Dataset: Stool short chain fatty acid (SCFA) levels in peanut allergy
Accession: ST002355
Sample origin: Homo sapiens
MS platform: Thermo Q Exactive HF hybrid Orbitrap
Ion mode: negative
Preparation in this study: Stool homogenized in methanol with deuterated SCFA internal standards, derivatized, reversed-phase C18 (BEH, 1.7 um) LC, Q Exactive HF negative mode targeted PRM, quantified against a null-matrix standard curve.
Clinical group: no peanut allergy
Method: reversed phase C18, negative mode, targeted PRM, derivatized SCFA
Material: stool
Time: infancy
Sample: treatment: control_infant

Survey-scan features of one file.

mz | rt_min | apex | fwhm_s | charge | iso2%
296.0210 | 7.36 | 2.6e4 | 3 | - | -
323.0401 | 7.36 | 1.3e4 | 3 | - | -
298.0181 | 7.36 | 8.5e3 | 2 | - | -
300.0741 | 7.36 | 7.5e3 | 2 | - | -
319.8889 | 7.36 | 5.0e3 | 4 | - | -
483.2102 | 7.37 | 1.6e4 | 3 | - | -
456.1913 | 7.37 | 1.1e4 | 3 | - | -
242.8749 | 7.37 | 6.6e3 | 16 | - | -
261.8925 | 7.37 | 7.0e3 | 57 | - | -
351.1677 | 7.37 | 5.4e3 | 2 | - | -
259.0137 | 7.37 | 5.3e3 | 11 | - | -
242.0574 | 7.37 | 5.2e3 | 3 | - | -
331.1392 | 7.37 | 4.8e3 | 8 | - | -
330.1465 | 7.38 | 1.2e4 | 11 | - | -
163.9406 | 7.38 | 7.4e3 | 63 | - | -
417.9254 | 7.38 | 5.2e3 | 23 | - | -
464.8789 | 7.38 | 4.9e3 | 5 | - | -
385.1695 | 7.38 | 1.1e4 | 3 | - | -
392.8700 | 7.38 | 5.7e3 | 26 | - | -
343.8938 | 7.38 | 5.3e3 | 42 | - | -
362.1727 | 7.39 | 7.3e3 | 2 | - | -
321.9427 | 7.39 | 6.0e3 | 45 | - | -
389.8920 | 7.39 | 5.2e3 | 4 | - | -
373.9054 | 7.39 | 5.1e3 | 5 | - | -
267.9088 | 7.39 | 8.0e3 | 64 | - | -
317.8924 | 7.40 | 7.7e3 | 63 | - | -
173.1176 | 7.40 | 5.1e3 | 12 | - | -
296.1445 | 7.41 | 1.7e4 | 4 | - | -
278.0784 | 7.41 | 6.2e3 | 3 | - | -
154.9456 | 7.41 | 5.0e3 | 21 | - | -
299.1499 | 7.41 | 4.9e3 | 1 | - | -
316.8749 | 7.41 | 4.7e3 | 4 | - | -
153.9324 | 7.42 | 5.4e3 | 7 | - | -
171.8312 | 7.42 | 7.6e3 | 4 | - | -
412.1117 | 7.42 | 6.6e3 | 2 | - | -
184.8952 | 7.42 | 4.9e3 | 3 | - | -
219.9498 | 7.43 | 5.7e3 | 16 | - | -
430.8611 | 7.43 | 5.4e3 | 10 | - | -
430.9287 | 7.43 | 5.5e3 | 4 | - | -
358.8613 | 7.43 | 5.2e3 | 12 | - | -
245.1394 | 7.43 | 7.4e3 | 10 | - | -
340.0222 | 7.44 | 1.1e4 | 3 | - | -
293.1258 | 7.44 | 9.8e3 | 3 | - | -
305.9178 | 7.44 | 8.4e3 | 66 | - | -
180.9293 | 7.44 | 8.0e3 | 9 | - | -
345.8644 | 7.44 | 5.6e3 | 9 | - | -
169.0498 | 7.44 | 5.6e3 | 33 | - | -
385.8803 | 7.44 | 5.4e3 | 5 | - | -
463.8963 | 7.45 | 7.3e3 | 64 | - | -
285.1168 | 7.45 | 6.4e3 | 6 | - | -
322.8932 | 7.45 | 5.2e3 | 5 | - | -
255.1238 | 7.45 | 5.1e3 | 3 | - | -
174.9141 | 7.45 | 1.5e4 | 8 | - | -
235.8614 | 7.45 | 9.0e3 | 8 | - | -
245.1030 | 7.46 | 6.1e3 | 48 | - | -
300.0994 | 7.46 | 4.9e3 | 9 | - | -
396.8822 | 7.46 | 4.7e3 | 7 | - | -
166.9259 | 7.46 | 8.2e3 | 61 | - | -
322.1954 | 7.46 | 6.9e3 | 16 | - | -
191.9308 | 7.46 | 5.3e3 | 5 | - | -
188.8870 | 7.46 | 5.2e3 | 29 | - | -
239.9349 | 7.46 | 4.7e3 | 6 | - | -
312.9355 | 7.47 | 4.8e3 | 5 | - | -
181.9312 | 7.47 | 4.8e3 | 4 | - | -
226.9000 | 7.47 | 6.4e3 | 1 | - | -
178.0251 | 7.48 | 2.2e4 | 3 | - | -
280.0940 | 7.48 | 1.6e4 | 3 | - | -
389.8919 | 7.48 | 5.8e3 | 37 | - | -
358.8612 | 7.48 | 5.8e3 | 3 | - | -
222.9108 | 7.48 | 5.4e3 | 13 | - | -
468.8972 | 7.48 | 5.0e3 | 21 | - | -
306.9378 | 7.48 | 5.4e3 | 6 | - | -
171.8310 | 7.48 | 5.2e3 | 2 | - | -
297.1345 | 7.49 | 5.8e3 | 8 | - | -
187.8882 | 7.49 | 5.3e3 | 16 | - | -
166.0137 | 7.49 | 1.0e4 | 5 | - | -
242.8747 | 7.50 | 6.1e3 | 6 | - | -
208.9605 | 7.50 | 4.9e3 | 2 | - | -
237.9243 | 7.50 | 4.7e3 | 16 | - | -
362.9029 | 7.51 | 5.5e3 | 21 | - | -
241.1081 | 7.51 | 4.8e3 | 12 | - | -
259.1188 | 7.51 | 1.3e4 | 17 | - | -
295.9054 | 7.51 | 5.2e3 | 9 | - | -
186.9386 | 7.51 | 4.7e3 | 7 | - | -
430.9286 | 7.52 | 5.2e3 | 20 | - | -
168.8355 | 7.52 | 4.9e3 | 13 | - | -
365.1608 | 7.52 | 7.6e3 | 5 | - | -
171.8312 | 7.52 | 6.3e3 | 4 | - | -
424.8186 | 7.52 | 5.0e3 | 3 | - | -
433.8371 | 7.52 | 4.7e3 | 8 | - | -
369.1241 | 7.53 | 1.1e4 | 2 | - | -
233.9465 | 7.53 | 9.3e3 | 65 | - | -
163.0392 | 7.53 | 5.2e3 | 7 | - | -
160.9145 | 7.54 | 7.5e3 | 5 | - | -
345.8644 | 7.54 | 5.1e3 | 10 | - | -
166.9425 | 7.54 | 4.8e3 | 17 | - | -
271.1190 | 7.54 | 4.8e3 | 3 | - | -
339.9085 | 7.54 | 9.6e3 | 32 | - | -
389.1799 | 7.54 | 8.4e3 | 19 | - | -
156.0657 | 7.54 | 5.8e3 | 12 | - | -
259.0137 | 7.54 | 5.3e3 | 21 | - | -
205.0114 | 7.55 | 7.5e3 | 9 | - | -
266.9102 | 7.55 | 5.9e3 | 41 | - | -
219.8623 | 7.55 | 5.0e3 | 3 | - | -
313.1119 | 7.55 | 6.0e3 | 10 | - | -
319.1666 | 7.56 | 5.4e3 | 2 | - | -
316.8750 | 7.56 | 5.0e3 | 16 | - | -
201.9319 | 7.56 | 7.0e3 | 63 | - | -
286.9123 | 7.56 | 5.6e3 | 11 | - | -
191.9305 | 7.56 | 5.1e3 | 4 | - | -
365.8893 | 7.57 | 7.3e3 | 42 | - | -
438.8743 | 7.57 | 7.2e3 | 65 | - | -
315.8640 | 7.57 | 5.6e3 | 25 | - | -
163.8966 | 7.58 | 1.9e4 | 64 | - | -
360.8580 | 7.58 | 4.9e3 | 8 | - | -
283.9470 | 7.58 | 4.7e3 | 10 | - | -
180.9293 | 7.58 | 8.5e3 | 17 | - | -
285.0804 | 7.58 | 5.9e3 | 13 | - | -
314.9242 | 7.58 | 5.8e3 | 30 | - | -
255.1239 | 7.58 | 5.3e3 | 4 | - | -
153.9324 | 7.58 | 4.9e3 | 7 | - | -
341.1794 | 7.58 | 4.8e3 | 7 | - | -
196.0246 | 7.58 | 2.2e4 | 4 | - | -
283.1011 | 7.58 | 9.6e3 | 17 | - | -
171.8312 | 7.58 | 6.3e3 | 2 | - | -
358.8613 | 7.58 | 6.0e3 | 14 | - | -
204.9563 | 7.58 | 5.7e3 | 28 | - | -
367.9068 | 7.58 | 5.3e3 | 2 | - | -
208.0359 | 7.59 | 1.2e4 | 3 | - | -
271.1190 | 7.59 | 5.7e3 | 5 | - | -
373.9055 | 7.59 | 5.0e3 | 13 | - | -
171.0192 | 7.60 | 5.8e3 | 1 | - | -
193.9317 | 7.60 | 5.0e3 | 24 | - | -
174.9974 | 7.61 | 1.2e4 | 3 | - | -
316.8971 | 7.61 | 7.7e3 | 61 | - | -
396.1316 | 7.61 | 5.1e3 | 2 | - | -
273.9235 | 7.62 | 6.2e3 | 34 | - | -
398.8869 | 7.62 | 5.9e3 | 49 | - | -
385.8803 | 7.62 | 4.7e3 | 2 | - | -
301.9346 | 7.62 | 4.9e3 | 5 | - | -
180.8123 | 7.63 | 4.7e3 | 8 | - | -
174.9138 | 7.63 | 1.4e4 | 8 | - | -
235.8615 | 7.63 | 9.3e3 | 13 | - | -
171.8312 | 7.63 | 6.9e3 | 4 | - | -
219.8623 | 7.63 | 5.0e3 | 4 | - | -
295.8819 | 7.64 | 5.2e3 | 26 | - | -
202.9179 | 7.64 | 5.4e3 | 17 | - | -
462.8796 | 7.64 | 5.0e3 | 27 | - | -
226.9005 | 7.64 | 4.7e3 | 7 | - | -
212.0197 | 7.64 | 4.8e3 | 9 | - | -
240.0447 | 7.65 | 2.0e4 | 4 | - | -
228.9939 | 7.65 | 1.2e4 | 47 | - | -
321.9039 | 7.65 | 9.5e3 | 56 | - | -
160.9145 | 7.65 | 7.3e3 | 7 | - | -
319.8888 | 7.65 | 4.9e3 | 9 | - | -
219.9498 | 7.66 | 5.4e3 | 5 | - | -
186.9386 | 7.66 | 4.8e3 | 3 | - | -
306.9378 | 7.66 | 4.7e3 | 3 | - | -
179.0343 | 7.67 | 7.9e3 | 38 | - | -
241.1081 | 7.68 | 4.9e3 | 2 | - | -
305.1257 | 7.69 | 8.7e3 | 3 | - | -
204.9663 | 7.69 | 5.1e3 | 16 | - | -
328.1308 | 7.69 | 5.0e3 | 8 | - | -
167.8359 | 7.70 | 1.9e4 | 57 | - | -
209.8334 | 7.70 | 1.4e4 | 58 | - | -
221.9026 | 7.70 | 8.1e3 | 64 | - | -
236.0960 | 7.70 | 1.1e4 | 4 | - | -
213.1128 | 7.70 | 7.1e3 | 36 | - | -
171.8312 | 7.70 | 6.6e3 | 3 | - | -
282.9537 | 7.70 | 6.4e3 | 36 | - | -
153.9324 | 7.70 | 4.9e3 | 9 | - | -
169.8328 | 7.71 | 1.6e4 | 57 | - | -
292.8706 | 7.71 | 7.0e3 | 63 | - | -
307.8562 | 7.71 | 5.4e3 | 8 | - | -
335.8966 | 7.71 | 5.3e3 | 4 | - | -
385.1694 | 7.72 | 2.3e4 | 3 | 1 | -
162.9116 | 7.72 | 6.6e3 | 51 | - | -
222.9109 | 7.72 | 5.8e3 | 29 | - | -
392.8700 | 7.72 | 5.3e3 | 23 | - | -
226.9000 | 7.72 | 4.7e3 | 9 | - | -
432.8657 | 7.72 | 5.0e3 | 3 | - | -
385.9392 | 7.73 | 5.7e3 | 22 | - | -
168.9195 | 7.73 | 4.9e3 | 14 | - | -
242.8747 | 7.73 | 6.7e3 | 15 | - | -
320.8911 | 7.74 | 1.2e4 | 34 | - | -
180.9229 | 7.74 | 5.1e3 | 15 | - | -
171.8312 | 7.74 | 6.8e3 | 2 | - | -
345.9019 | 7.74 | 6.5e3 | 18 | - | -
444.8914 | 7.74 | 5.4e3 | 4 | - | -
205.0115 | 7.74 | 5.2e3 | 5 | - | -
225.9154 | 7.75 | 7.1e3 | 31 | - | -
365.8893 | 7.75 | 6.8e3 | 4 | - | -
244.9602 | 7.75 | 4.9e3 | 11 | - | -
186.9386 | 7.75 | 4.8e3 | 5 | - | -
222.0517 | 7.75 | 1.3e4 | 3 | - | -
329.0742 | 7.75 | 1.2e4 | 3 | - | -
267.8481 | 7.75 | 9.7e3 | 63 | - | -
311.1503 | 7.75 | 8.8e3 | 5 | - | -
189.1126 | 7.75 | 6.3e3 | 25 | - | -
345.8644 | 7.75 | 5.6e3 | 17 | - | -
